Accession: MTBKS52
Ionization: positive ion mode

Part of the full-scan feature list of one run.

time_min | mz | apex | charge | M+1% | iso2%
0.61 | 158.962 | 6.5e1 | - | - | -
0.68 | 146.164 | 7.7e1 | - | - | -
0.70 | 202.971 | 9.9e1 | - | - | -
0.71 | 223.986 | 4.2e2 | - | - | -
0.71 | 182.961 | 3.9e2 | - | - | -
0.71 | 111.009 | 3.0e2 | - | - | -
0.71 | 200.971 | 2.8e2 | - | - | -
0.71 | 140.961 | 2.7e2 | - | - | -
0.71 | 638.880 | 2.2e2 | - | - | -
0.71 | 671.831 | 2.0e2 | - | - | -
0.71 | 669.835 | 1.9e2 | - | - | -
0.71 | 641.872 | 1.8e2 | - | - | -
0.71 | 225.987 | 1.6e2 | 1 | 17 | -
0.71 | 224.991 | 1.6e2 | - | - | -
0.71 | 642.873 | 1.5e2 | - | - | -
0.71 | 670.837 | 1.5e2 | - | - | -
0.71 | 672.831 | 1.4e2 | - | - | -
0.71 | 268.948 | 1.3e2 | - | - | -
0.71 | 112.968 | 1.3e2 | - | - | -
0.71 | 299.899 | 1.2e2 | - | - | -
0.71 | 444.832 | 1.2e2 | - | - | -
0.71 | 383.928 | 9.7e1 | - | - | -
0.71 | 673.822 | 9.5e1 | - | - | -
0.71 | 415.873 | 9.2e1 | - | - | -
0.71 | 410.919 | 8.0e1 | - | - | -
0.71 | 270.948 | 6.9e1 | - | - | -
0.71 | 527.881 | 6.7e1 | - | - | -
0.71 | 644.850 | 6.6e1 | - | - | -
0.72 | 110.000 | 7.8e2 | - | - | -
0.72 | 112.006 | 2.7e2 | 1 | 6 | -
0.72 | 213.914 | 2.7e2 | - | - | -
0.72 | 254.941 | 2.6e2 | - | - | -
0.72 | 382.927 | 1.7e2 | - | - | -
0.72 | 114.988 | 1.6e2 | 1 | 16 | -
0.72 | 183.963 | 1.3e2 | - | - | -
0.72 | 184.960 | 1.3e2 | - | - | -
0.72 | 214.914 | 1.0e2 | - | - | -
0.72 | 231.925 | 1.0e2 | - | - | -
0.72 | 201.973 | 8.7e1 | - | - | -
0.73 | 413.880 | 1.5e2 | - | - | -
0.73 | 128.020 | 1.3e2 | - | - | -
0.73 | 384.927 | 1.1e2 | - | - | -
0.73 | 151.036 | 1.0e2 | - | - | -
0.73 | 255.942 | 8.8e1 | - | - | -
0.76 | 351.818 | 2.8e2 | - | - | -
0.77 | 610.713 | 1.4e2 | - | - | -
0.77 | 694.677 | 1.2e2 | - | - | -
0.77 | 778.635 | 1.2e2 | - | - | -
0.77 | 510.777 | 9.0e1 | - | - | -
0.78 | 542.726 | 8.6e2 | - | - | -
0.78 | 544.724 | 4.7e2 | - | - | -
0.78 | 526.755 | 3.6e2 | - | - | -
0.78 | 460.765 | 3.5e2 | - | - | -
0.78 | 274.872 | 3.5e2 | - | - | -
0.78 | 442.792 | 2.8e2 | - | - | -
0.78 | 528.751 | 1.8e2 | - | - | -
0.78 | 190.912 | 1.2e2 | - | - | -
0.78 | 358.833 | 1.2e2 | - | - | -
0.78 | 546.725 | 1.2e2 | - | - | -
0.79 | 716.611 | 3.3e2 | - | - | -
0.79 | 718.606 | 2.6e2 | - | - | -
0.79 | 784.590 | 1.6e2 | - | - | -
0.79 | 1052.456 | 1.3e2 | - | - | -
0.79 | 786.590 | 1.3e2 | - | - | -
0.79 | 870.551 | 1.1e2 | - | - | -
0.79 | 290.843 | 3.4e3 | 1 | 5 | 34
0.79 | 206.879 | 1.9e3 | - | - | -
0.79 | 122.922 | 1.1e3 | - | - | -
0.79 | 458.766 | 7.8e2 | - | - | -
0.79 | 208.884 | 6.4e2 | - | - | -
0.79 | 380.763 | 4.2e2 | - | - | -
0.79 | 548.688 | 2.6e2 | - | - | -
0.79 | 124.923 | 2.4e2 | - | - | -
0.79 | 634.646 | 2.3e2 | - | - | -
0.79 | 374.807 | 1.7e2 | - | - | -
0.79 | 550.687 | 1.5e2 | - | - | -
0.79 | 294.845 | 1.5e2 | - | - | -
0.79 | 364.789 | 1.3e2 | - | - | -
0.79 | 636.645 | 8.4e1 | - | - | -
0.79 | 1140.410 | 7.5e1 | - | - | -
0.79 | 1226.358 | 6.8e1 | - | - | -
0.79 | 792.556 | 6.7e1 | - | - | -
0.79 | 1045.461 | 6.7e1 | - | - | -
0.79 | 210.884 | 6.6e1 | - | - | -
0.80 | 622.629 | 8.1e1 | - | - | -
0.82 | 208.971 | 7.4e2 | - | - | -
0.82 | 112.895 | 4.7e2 | - | - | -
0.82 | 114.894 | 2.3e2 | - | - | -
0.83 | 185.031 | 1.0e3 | - | - | -
0.83 | 171.016 | 1.7e2 | - | - | -
0.84 | 348.773 | 1.3e2 | - | - | -
0.84 | 446.753 | 8.7e1 | - | - | -
0.84 | 184.073 | 8.5e1 | - | - | -
0.84 | 134.045 | 8.4e1 | - | - | -
0.84 | 105.110 | 8.0e1 | - | - | -
0.85 | 130.046 | 5.2e2 | 1 | 13 | -
0.85 | 147.075 | 4.5e2 | - | - | -
0.85 | 258.111 | 1.4e2 | - | - | -
0.85 | 102.054 | 1.1e2 | - | - | -
0.86 | 148.058 | 5.2e2 | 1 | 10 | -
